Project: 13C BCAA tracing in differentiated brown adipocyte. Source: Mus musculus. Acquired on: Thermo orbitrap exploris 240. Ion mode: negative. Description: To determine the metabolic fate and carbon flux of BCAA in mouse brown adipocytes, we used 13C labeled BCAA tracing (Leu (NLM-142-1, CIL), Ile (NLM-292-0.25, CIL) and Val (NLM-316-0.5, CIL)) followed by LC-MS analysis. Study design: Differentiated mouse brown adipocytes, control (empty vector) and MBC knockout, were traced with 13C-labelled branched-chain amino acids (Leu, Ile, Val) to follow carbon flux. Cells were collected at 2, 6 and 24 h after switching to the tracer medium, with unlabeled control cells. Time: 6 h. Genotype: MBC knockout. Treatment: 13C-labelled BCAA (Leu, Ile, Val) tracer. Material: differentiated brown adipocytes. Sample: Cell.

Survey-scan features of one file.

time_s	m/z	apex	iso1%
323	398.1234	6.5e4	-
323	118.9926	6.3e4	-
324	335.0670	2.8e5	13
324	146.0459	1.6e5	-
324	296.0989	1.5e5	-
324	402.0888	8.8e4	-
324	139.0262	7.1e4	-
325	182.0320	8.6e5	4
325	396.0869	7.3e5	16
325	355.0730	5.9e5	18
325	92.0345	2.5e5	-
325	431.0594	2.0e5	20
325	667.1909	1.6e5	38
325	418.0690	1.3e5	-
325	437.0765	1.3e5	20
325	369.0679	8.7e4	-
325	371.0463	8.6e4	-
325	513.0628	7.1e4	-
325	202.0266	1.7e5	-
325	202.0853	1.5e5	-
325	415.0818	1.3e5	19
325	171.0275	6.3e4	-
328	299.0064	2.6e5	10
328	283.0288	1.9e5	-
328	219.9776	1.3e5	-
328	143.9915	1.1e5	-
328	359.0143	9.9e4	15
328	381.0093	9.4e4	-
328	374.9919	7.3e4	-
329	174.9925	1.8e5	-
329	235.9738	1.0e5	-
329	204.0000	6.6e4	-
331	373.0836	3.0e5	14
331	351.1016	2.9e5	-
331	88.0040	1.5e5	-
331	229.1347	1.4e5	18
331	235.9537	1.3e5	-
331	449.0700	8.7e4	-
331	455.0870	7.6e4	-
331	278.0007	6.9e4	-
331	436.0795	6.6e4	-
331	179.0380	1.1e5	-
331	194.9059	9.3e4	-
332	124.0070	7.5e5	-
332	223.0201	1.2e5	-
332	315.0810	8.2e4	-
333	208.9850	4.8e5	-
333	126.0029	1.4e5	-
333	288.0137	1.1e5	-
333	181.9660	1.0e5	-
333	211.0014	7.8e4	-
333	126.9051	6.5e4	-
334	101.0244	9.0e5	-
334	281.9967	3.9e5	-
334	346.9896	2.6e5	-
334	217.0483	2.2e5	-
334	266.0191	1.9e5	-
334	244.0674	1.8e5	-
334	331.0128	1.7e5	-
334	363.9994	1.5e5	-
334	353.0066	1.3e5	-
334	428.9932	1.1e5	-
334	219.0454	8.1e4	-
334	478.0094	7.5e4	-
335	521.0332	6.0e5	8
335	369.1205	6.0e5	13
335	646.0488	2.9e5	-
335	476.1167	2.9e5	21
335	368.1239	1.6e5	-
335	531.1658	1.4e5	22
335	536.9967	1.4e5	-
335	537.0083	1.1e5	-
335	297.9727	1.1e5	-
335	521.0209	9.4e4	-
335	648.0447	7.0e4	-
335	646.0346	6.4e4	-
336	278.9815	2.7e5	-
336	202.0739	2.6e5	-
336	771.0645	2.1e5	-
336	374.0362	1.3e5	-
336	165.0404	7.8e4	-
336	194.0459	6.5e4	-
336	749.0810	9.8e5	-
336	874.0957	9.3e5	-
336	79.9573	7.1e5	-
336	125.0068	5.3e5	-
336	120.0294	5.0e5	-
336	122.9758	4.0e5	-
336	751.0763	2.5e5	-
336	137.9867	2.5e5	-
336	125.0045	2.2e5	-
336	293.0492	1.9e5	-
336	286.0603	1.5e5	-
336	250.0215	1.2e5	-
337	306.0865	3.3e5	-
337	305.0697	1.1e5	-
338	206.0104	8.6e5	-
338	286.9780	6.5e5	-
338	149.0455	5.5e5	-
338	128.0352	5.4e5	-
